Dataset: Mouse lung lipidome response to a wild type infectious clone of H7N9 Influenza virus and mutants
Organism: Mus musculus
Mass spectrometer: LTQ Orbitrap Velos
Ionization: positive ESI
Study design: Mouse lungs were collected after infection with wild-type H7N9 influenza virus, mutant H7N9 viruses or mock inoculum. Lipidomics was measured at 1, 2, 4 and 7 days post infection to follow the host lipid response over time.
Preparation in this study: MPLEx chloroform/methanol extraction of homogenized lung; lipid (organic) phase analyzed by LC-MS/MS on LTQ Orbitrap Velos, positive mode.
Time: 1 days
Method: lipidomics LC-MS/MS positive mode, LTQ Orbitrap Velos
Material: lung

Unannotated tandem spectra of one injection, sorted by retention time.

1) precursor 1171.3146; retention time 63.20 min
1153.106;1.00
1154.111;0.84
1111.938;0.58
1112.682;0.38
837.764;0.36
1138.883;0.35
835.877;0.34
812.883;0.33
777.570;0.32
974.002;0.31
433.296;0.30
996.969;0.29
800.858;0.29
763.384;0.28
942.283;0.27
1097.133;0.27
1030.011;0.25
1087.788;0.25
1075.927;0.25
559.429;0.24
772.264;0.24
1109.960;0.23

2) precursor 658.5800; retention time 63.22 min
553.615;1.00
384.363;0.80
385.376;0.66
383.407;0.36
552.623;0.26
551.612;0.06
356.357;0.04
581.708;0.03
357.341;0.03
554.578;0.02

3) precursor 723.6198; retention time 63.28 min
364.224;1.00
679.486;0.56
706.659;0.35
361.317;0.32
623.449;0.24
681.529;0.22
707.600;0.12
600.636;0.08
369.388;0.08
661.638;0.04
626.644;0.03
624.341;0.03
689.754;0.03
591.550;0.02
365.213;0.02
453.413;0.02
583.810;0.02
666.643;0.02

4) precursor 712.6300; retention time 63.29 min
425.494;1.00
426.476;0.93
694.701;0.40
695.632;0.21
566.692;0.18
607.623;0.18
579.579;0.15
667.693;0.15
597.461;0.14
588.793;0.13
439.384;0.09
614.728;0.09
413.330;0.08
676.812;0.08
438.360;0.08
571.646;0.08
431.346;0.08
668.576;0.07
606.911;0.07
468.480;0.07
642.528;0.07
565.596;0.07

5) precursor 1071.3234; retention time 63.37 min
355.086;1.00
445.155;0.81
371.053;0.78
429.213;0.72
340.997;0.64
372.100;0.61
447.132;0.61
430.175;0.58
1055.021;0.55
1036.563;0.49
357.138;0.46
373.119;0.45
281.094;0.45
1054.174;0.41
431.207;0.39
356.215;0.37
342.032;0.37
1012.022;0.37
520.262;0.37
446.065;0.33
519.271;0.25
504.275;0.25

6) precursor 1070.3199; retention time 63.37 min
445.112;1.00
371.148;0.70
355.169;0.65
429.132;0.52
341.099;0.43
1052.129;0.41
267.030;0.24
281.105;0.16
503.184;0.15
1009.481;0.14
1052.989;0.13
324.952;0.11
519.198;0.10
1010.102;0.09
415.038;0.08
1026.058;0.07
966.247;0.06
592.971;0.06
1034.923;0.06
1011.064;0.06
923.549;0.05
942.815;0.05

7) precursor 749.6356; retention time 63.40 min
749.644;1.00
184.048;0.87
184.983;0.16
364.348;0.12
731.723;0.11
365.378;0.09
626.715;0.07
608.710;0.06
606.678;0.05
625.720;0.04
386.401;0.04
385.341;0.04
704.743;0.03
651.684;0.03
706.543;0.03
689.724;0.03
703.698;0.03
465.323;0.02
732.794;0.02
705.631;0.02

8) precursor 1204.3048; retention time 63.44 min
429.201;1.00
1188.117;0.93
445.260;0.66
1039.074;0.56
1145.453;0.53
1187.107;0.51
371.174;0.50
281.038;0.45
372.039;0.44
836.071;0.42
1043.791;0.41
948.881;0.41
961.540;0.37
781.974;0.37
1169.026;0.36
868.919;0.36
503.309;0.35
866.796;0.33
485.346;0.32
497.516;0.30
965.425;0.30
577.723;0.30

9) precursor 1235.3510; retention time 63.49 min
1186.122;1.00
1217.109;0.88
1148.000;0.79
503.196;0.66
1180.151;0.65
589.192;0.55
838.863;0.52
998.071;0.42
1150.859;0.42
1205.231;0.41
1218.088;0.40
1049.667;0.40
855.534;0.38
1055.148;0.34
1075.160;0.30
766.778;0.29
1203.397;0.29
1034.804;0.28
1200.423;0.27
998.943;0.27
1103.080;0.25
674.542;0.25

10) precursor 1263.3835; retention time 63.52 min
355.119;1.00
504.134;0.62
769.537;0.60
430.042;0.53
503.184;0.51
1201.359;0.49
356.054;0.46
341.143;0.45
505.188;0.44
357.116;0.42
429.138;0.39
431.094;0.35
1187.370;0.33
283.282;0.26
1008.008;0.25
863.868;0.23
1216.058;0.23
1141.125;0.21
770.532;0.20
282.092;0.20
342.107;0.19
964.568;0.19

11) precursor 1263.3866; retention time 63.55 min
429.110;1.00
341.031;0.76
1186.472;0.74
1200.389;0.58
355.104;0.53
356.328;0.48
430.077;0.38
1245.390;0.38
281.078;0.37
326.321;0.37
504.132;0.37
445.115;0.26
628.175;0.18
578.307;0.17
755.824;0.16
707.613;0.16
267.016;0.15
871.741;0.15
417.249;0.14
1246.537;0.14
769.402;0.13
668.239;0.12

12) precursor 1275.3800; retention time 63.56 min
738.669;1.00
1258.192;0.99
1003.798;0.93
1141.900;0.83
1227.824;0.74
764.923;0.74
750.646;0.72
1216.154;0.72
976.567;0.65
548.463;0.62
1200.161;0.62
618.540;0.60
1257.173;0.52
1024.068;0.47
635.297;0.47
709.807;0.46
861.594;0.46
1008.147;0.45
835.351;0.43
593.298;0.36
1034.741;0.36
563.293;0.35

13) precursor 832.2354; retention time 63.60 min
355.068;1.00
299.060;0.48
221.083;0.42
149.044;0.36
281.050;0.36
285.008;0.32
359.027;0.28
415.035;0.22
239.094;0.21
225.042;0.21
341.016;0.18
344.975;0.13
400.983;0.10
167.055;0.09
418.994;0.06
429.087;0.05
266.997;0.05
184.072;0.03
326.964;0.03
147.065;0.02
460.949;0.02

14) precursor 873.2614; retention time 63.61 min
813.667;1.00
814.664;0.46
599.657;0.38
687.688;0.25
812.930;0.23
731.605;0.19
829.630;0.15
855.058;0.15
855.829;0.13
616.633;0.11
600.622;0.09
590.410;0.08
615.604;0.08
827.827;0.08
732.719;0.08
840.999;0.07
718.683;0.07
577.552;0.07
339.163;0.07
690.749;0.06
689.737;0.06
184.118;0.06

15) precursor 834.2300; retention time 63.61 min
149.044;1.00
221.083;0.70
285.008;0.68
299.060;0.68
355.068;0.58
281.050;0.51
225.042;0.43
239.094;0.38
357.066;0.36
359.027;0.32
356.069;0.27
301.058;0.27
287.005;0.26
300.061;0.23
286.008;0.22
167.054;0.21
283.047;0.20
361.024;0.20
344.974;0.19
341.015;0.19
282.050;0.18
222.084;0.16

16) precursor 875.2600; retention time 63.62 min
831.677;1.00
733.695;0.93
734.695;0.70
832.716;0.52
857.806;0.08
751.869;0.07
815.656;0.07
689.808;0.06
856.946;0.05
575.621;0.05
829.912;0.04
506.285;0.03
814.803;0.03
735.370;0.03
692.759;0.03
297.229;0.03
817.012;0.03
752.785;0.02
573.479;0.02
623.579;0.02
833.711;0.02
463.291;0.02

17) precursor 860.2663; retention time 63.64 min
803.371;1.00
804.409;0.85
675.626;0.25
841.905;0.22
355.105;0.21
801.745;0.19
674.576;0.17
709.507;0.16
800.033;0.16
801.070;0.15
815.083;0.14
772.607;0.11
747.350;0.11
474.330;0.10
816.898;0.10
503.240;0.10
773.733;0.09
842.916;0.09
653.561;0.08
281.151;0.08
748.478;0.08
602.516;0.07

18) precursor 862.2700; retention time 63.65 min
802.645;1.00
803.778;0.85
844.772;0.49
677.674;0.44
589.771;0.31
561.514;0.26
655.654;0.26
774.706;0.25
563.600;0.24
775.530;0.19
817.870;0.19
505.305;0.18
355.169;0.18
616.727;0.17
590.627;0.17
678.608;0.17
764.717;0.16
805.525;0.16
357.095;0.16
605.933;0.15
843.928;0.15
491.130;0.14

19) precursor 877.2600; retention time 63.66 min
735.710;1.00
736.702;0.70
833.649;0.31
859.859;0.26
817.564;0.11
184.080;0.09
575.425;0.09
813.846;0.08
818.616;0.07
859.166;0.07
603.690;0.07
834.738;0.07
831.650;0.07
753.812;0.06
370.939;0.05
631.617;0.05
621.711;0.05
800.611;0.05
691.870;0.05
605.525;0.05
841.755;0.05
465.462;0.04

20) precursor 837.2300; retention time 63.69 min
653.601;1.00
357.066;0.39
777.593;0.34
358.066;0.29
149.044;0.26
356.069;0.22
654.610;0.21
221.083;0.20
355.068;0.20
146.981;0.19
299.060;0.16
301.057;0.16
652.594;0.14
359.062;0.13
223.080;0.13
287.005;0.13
300.060;0.12
283.047;0.12
281.049;0.11
222.084;0.10
361.024;0.10
184.072;0.10

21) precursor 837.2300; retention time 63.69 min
357.063;1.00
777.667;0.94
358.044;0.66
356.084;0.55
778.663;0.47
355.081;0.43
359.058;0.36
283.014;0.20
506.154;0.16
281.030;0.15
282.024;0.15
505.158;0.13
507.108;0.12
431.104;0.11
432.098;0.10
283.999;0.09
268.981;0.09
360.054;0.09
819.068;0.09
266.957;0.08
776.679;0.08
820.098;0.08

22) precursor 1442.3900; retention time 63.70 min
1424.363;1.00
869.639;0.65
843.567;0.47
851.568;0.43
870.703;0.42
1400.509;0.35
832.104;0.34
1035.731;0.30
837.800;0.30
845.773;0.21
1220.386;0.21
385.261;0.19
1322.364;0.18
460.210;0.16
1396.384;0.16
825.741;0.14
372.072;0.09
1107.176;0.08
1215.975;0.08

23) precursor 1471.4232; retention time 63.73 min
873.412;1.00
599.778;0.97
574.430;0.30
874.533;0.19
831.550;0.17
847.594;0.16
851.636;0.14
383.016;0.13
621.727;0.13
897.667;0.09
849.458;0.05

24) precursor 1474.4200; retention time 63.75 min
875.539;1.00
873.598;0.94
599.598;0.45
601.634;0.30
600.426;0.19
874.591;0.14
901.641;0.11
612.337;0.06
955.032;0.06
857.446;0.06
1456.161;0.05
856.836;0.03
870.794;0.03
1193.755;0.03
863.586;0.02
1411.247;0.02

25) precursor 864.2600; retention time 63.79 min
805.644;1.00
804.747;0.27
681.668;0.25
590.590;0.16
846.743;0.12
845.896;0.11
575.454;0.08
576.548;0.08
578.704;0.08
800.860;0.07
678.819;0.07
819.011;0.07
679.706;0.07
608.580;0.06
551.556;0.06
431.344;0.06
592.853;0.05
511.344;0.05
184.042;0.05
607.510;0.05
577.652;0.05
656.633;0.04

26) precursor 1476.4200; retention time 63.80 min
874.599;1.00
875.596;0.80
876.591;0.63
877.692;0.37
873.494;0.30
602.628;0.22
601.750;0.20
600.818;0.09
612.241;0.09
858.481;0.06
599.627;0.06
1458.323;0.06
807.739;0.06
857.865;0.05
598.528;0.05
630.312;0.05
749.284;0.05
856.670;0.04
1413.388;0.04
415.977;0.04
627.524;0.04
1431.125;0.04

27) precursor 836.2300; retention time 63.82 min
357.066;1.00
652.597;0.61
355.068;0.58
356.068;0.45
149.044;0.44
221.083;0.40
299.060;0.36
301.057;0.33
358.067;0.31
281.050;0.26
361.025;0.25
359.060;0.23
653.601;0.23
283.047;0.22
287.005;0.22
223.079;0.22
300.061;0.21
225.041;0.21
222.083;0.21
776.588;0.21
417.033;0.18
239.094;0.18

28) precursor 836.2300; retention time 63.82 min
357.016;1.00
776.621;0.79
356.047;0.53
355.058;0.48
777.633;0.42
358.012;0.38
359.031;0.28
282.997;0.24
281.041;0.19
431.081;0.13
505.106;0.13
507.136;0.12
282.067;0.11
267.015;0.09
819.112;0.09
506.134;0.08
268.948;0.07
267.960;0.07
283.987;0.06
432.147;0.06
343.080;0.05
651.574;0.05

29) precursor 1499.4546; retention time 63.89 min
898.599;1.00
875.943;0.72
876.728;0.69
899.638;0.64
874.721;0.46
602.593;0.37
599.797;0.34
873.553;0.31
897.732;0.30
600.652;0.23
887.633;0.22
746.553;0.22
601.606;0.18
1175.942;0.17
1111.627;0.16
439.475;0.15
880.773;0.13
624.856;0.13
604.622;0.12
1454.216;0.12
1010.018;0.12
763.694;0.11

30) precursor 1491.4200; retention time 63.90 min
1491.431;1.00
1210.866;0.21
1475.437;0.20
899.532;0.14
900.547;0.14
1431.738;0.10
888.657;0.10
891.642;0.08
890.329;0.07
877.781;0.07
901.812;0.07
917.859;0.06
851.677;0.06
1095.022;0.06
1343.574;0.06
1181.727;0.06
873.617;0.06
886.709;0.05
1448.193;0.05
758.692;0.05
599.598;0.05
1213.829;0.04
